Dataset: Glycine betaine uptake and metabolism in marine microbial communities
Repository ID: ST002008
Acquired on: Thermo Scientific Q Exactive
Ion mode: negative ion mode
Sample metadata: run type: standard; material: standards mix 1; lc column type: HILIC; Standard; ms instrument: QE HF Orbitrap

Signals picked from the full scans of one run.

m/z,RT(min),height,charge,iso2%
178.9022,0.60,1.6e5,-,-
92.0324,0.60,1.1e5,-,-
96.9687,0.63,1.1e5,-,-
65.9972,0.66,3.5e5,-,-
227.9361,0.68,1.9e5,-,-
281.2489,0.68,1.4e5,-,-
239.1126,0.68,8.9e4,-,-
61.0032,0.69,6.3e5,-,-
60.9792,0.69,4.0e5,-,-
336.3276,0.72,1.4e5,-,-
128.0090,0.74,9.7e4,-,-
133.0510,0.76,9.0e5,-,-
90.0086,0.76,5.8e5,-,-
213.0887,0.76,2.9e5,-,-
161.0825,0.76,2.7e5,-,-
239.1060,0.76,2.0e5,-,-
80.0105,0.76,1.9e5,-,-
133.0398,0.76,1.9e5,-,-
157.0115,0.76,1.2e5,-,-
71.0126,0.76,1.1e5,-,-
60.9565,0.77,3.2e5,-,-
102.0549,0.77,1.6e5,-,-
244.8745,0.77,1.0e5,-,-
63.9994,0.79,1.3e5,-,-
325.1847,0.82,1.3e5,-,-
60.9565,0.83,2.8e5,-,-
61.0368,0.83,1.6e5,-,-
128.0344,0.83,9.9e4,-,-
66.0085,0.85,3.3e5,-,-
61.0174,0.88,7.1e5,-,-
60.9790,0.88,2.3e5,-,-
80.9156,0.88,1.2e5,-,-
227.9244,0.90,1.8e5,-,-
195.9052,0.90,1.7e5,-,-
60.8695,0.91,7.6e5,-,-
61.0272,0.91,3.2e5,-,-
61.0096,0.91,1.3e5,-,-
137.9396,0.93,2.0e5,-,-
325.1845,0.93,1.5e5,-,-
60.9839,0.94,8.7e5,-,-
178.9023,0.94,1.4e5,-,-
336.3276,0.94,1.2e5,-,-
96.9687,0.94,1.0e5,-,-
115.0026,0.96,1.3e5,-,-
228.9318,1.02,1.6e5,-,-
100.0029,1.04,1.1e5,-,-
122.0348,1.05,3.8e5,-,-
104.0243,1.05,2.3e5,-,-
210.0782,1.05,1.6e5,-,-
92.0494,1.12,2.3e5,-,-
60.9746,1.12,1.3e5,-,-
115.0026,1.12,1.0e5,-,-
560.8758,1.13,1.5e5,-,-
213.0733,1.15,2.8e5,-,-
156.0558,1.16,2.8e5,-,-
227.9171,1.16,2.0e5,-,-
96.9763,1.16,1.2e5,-,-
60.8695,1.18,6.2e5,-,-
284.2679,1.18,3.4e5,-,-
239.1060,1.18,1.4e5,-,-
283.6372,1.18,9.9e4,-,-
134.0714,1.20,8.0e5,-,-
97.0396,1.20,8.0e5,-,-
90.0086,1.20,8.0e5,-,-
95.0239,1.20,7.9e5,-,-
67.0289,1.20,7.9e5,-,-
96.0556,1.20,7.7e5,-,-
175.0619,1.20,7.7e5,-,-
173.0826,1.20,7.6e5,-,-
108.0555,1.20,7.5e5,-,-
144.0558,1.20,7.5e5,-,-
161.0824,1.20,7.4e5,-,-
198.0780,1.20,7.3e5,-,-
116.0243,1.20,7.2e5,-,-
65.9972,1.20,7.2e5,-,-
135.0666,1.20,7.0e5,-,-
99.0188,1.20,6.9e5,-,-
189.0777,1.20,6.8e5,-,-
149.0459,1.20,6.3e5,-,-
123.0666,1.20,6.2e5,-,-
162.0777,1.20,6.1e5,-,-
146.0714,1.20,6.1e5,-,-
225.0892,1.20,6.1e5,-,-
121.0397,1.20,5.6e5,-,-
184.0624,1.20,5.5e5,-,-
187.0619,1.20,5.3e5,-,-
69.0082,1.20,4.9e5,-,-
160.0621,1.20,4.8e5,-,-
213.0883,1.20,4.6e5,-,-
202.0731,1.20,4.6e5,-,-
190.0729,1.20,4.5e5,-,-
161.0460,1.20,4.3e5,-,-
117.0193,1.20,4.2e5,-,-
111.0188,1.20,4.1e5,-,-
216.0887,1.20,4.1e5,-,-
185.0826,1.20,3.9e5,-,-
200.0938,1.20,3.8e5,-,-
160.0507,1.20,3.8e5,-,-
148.0619,1.20,3.6e5,-,-
84.0191,1.20,3.5e5,-,-
94.0400,1.20,3.5e5,-,-
74.0235,1.20,3.5e5,-,-
119.0604,1.20,3.4e5,-,-
191.0934,1.20,3.0e5,-,-
166.0615,1.20,2.9e5,-,-
125.0345,1.20,2.6e5,-,-
135.0554,1.20,2.4e5,-,-
201.0778,1.20,2.3e5,-,-
98.0348,1.20,2.3e5,-,-
152.0457,1.20,2.3e5,-,-
137.0347,1.20,2.3e5,-,-
96.9687,1.20,1.2e5,-,-
281.2486,1.20,1.1e5,-,-
228.0699,1.21,1.2e5,-,-
239.1399,1.23,1.4e5,-,-
141.0005,1.24,1.7e5,-,-
227.9107,1.29,2.0e5,-,-
226.0542,1.32,3.2e5,-,-
227.2015,1.32,1.8e5,-,-
61.0092,1.32,1.4e5,-,-
162.9593,1.34,1.5e5,-,-
195.9052,1.34,1.5e5,-,-
60.8695,1.35,6.4e5,-,-
96.0080,1.35,1.6e5,-,-
146.9650,1.35,1.6e5,-,-
188.9387,1.35,9.1e4,-,-
239.1127,1.35,9.0e4,-,-
281.2488,1.38,1.4e5,-,-
61.0048,1.45,3.0e5,-,-
135.0666,1.45,2.8e5,-,-
107.0240,1.45,2.6e5,-,-
60.9568,1.46,2.3e5,-,-
66.0085,1.48,5.9e5,-,-
137.0347,1.48,1.6e5,-,-
60.9784,1.51,2.4e5,-,-
61.0012,1.53,9.1e5,-,-
61.0165,1.53,9.1e5,-,-
82.0286,1.53,8.1e5,-,-
65.9972,1.53,4.1e5,-,-
69.0082,1.53,2.9e5,-,-
111.0189,1.53,1.4e5,-,-
84.0191,1.53,1.3e5,-,-
104.0243,1.53,1.2e5,-,-
146.0237,1.53,1.2e5,-,-
61.0174,1.54,6.2e5,-,-
123.0666,1.56,4.0e5,-,-
202.0730,1.56,2.8e5,-,-
107.0371,1.56,1.4e5,-,-
87.0188,1.56,9.4e4,-,-
186.0779,1.59,8.5e5,-,-
163.0617,1.59,8.1e5,-,-
118.0400,1.59,8.1e5,-,-
148.0507,1.59,7.5e5,-,-
159.0668,1.59,7.3e5,-,-
147.0667,1.59,6.9e5,-,-
175.0619,1.59,6.1e5,-,-
173.0825,1.59,5.4e5,-,-
177.0775,1.59,5.2e5,-,-
172.0622,1.59,5.1e5,-,-
134.0350,1.59,5.0e5,-,-
144.0557,1.59,4.8e5,-,-
122.0349,1.59,4.8e5,-,-
189.0776,1.59,4.7e5,-,-
213.0887,1.59,4.4e5,-,-
198.0781,1.59,4.3e5,-,-
162.0777,1.59,4.1e5,-,-
174.0777,1.59,4.0e5,-,-
187.0618,1.59,3.8e5,-,-
162.0665,1.59,3.7e5,-,-
161.0825,1.59,3.1e5,-,-
116.0243,1.59,3.0e5,-,-
183.0670,1.59,2.8e5,-,-
185.0827,1.59,2.7e5,-,-
121.0396,1.59,2.6e5,-,-
205.1593,1.59,2.4e5,-,-
225.0892,1.59,2.4e5,-,-
156.0559,1.59,2.4e5,-,-
135.0554,1.59,2.1e5,-,-
239.1059,1.59,2.1e5,-,-
173.0461,1.59,2.0e5,-,-
161.0460,1.59,1.9e5,-,-
148.0620,1.59,1.9e5,-,-
176.0821,1.59,1.6e5,-,-
160.0621,1.59,1.4e5,-,-
136.0506,1.64,5.8e5,-,-
90.0086,1.64,3.1e5,-,-
93.0082,1.64,2.3e5,-,-
61.0274,1.64,2.0e5,-,-
125.0345,1.64,1.3e5,-,-
227.9038,1.65,2.2e5,-,-
96.9763,1.67,1.6e5,-,-
89.0232,1.67,9.8e4,-,-
149.0459,1.68,2.5e5,-,-
290.1400,1.70,6.2e5,-,-
545.1017,1.70,4.4e5,1,-
190.0730,1.70,2.0e5,-,-
117.9276,1.71,4.4e5,-,-
61.0359,1.73,3.5e5,-,-
60.9566,1.73,3.1e5,-,-
262.1448,1.73,1.9e5,-,-
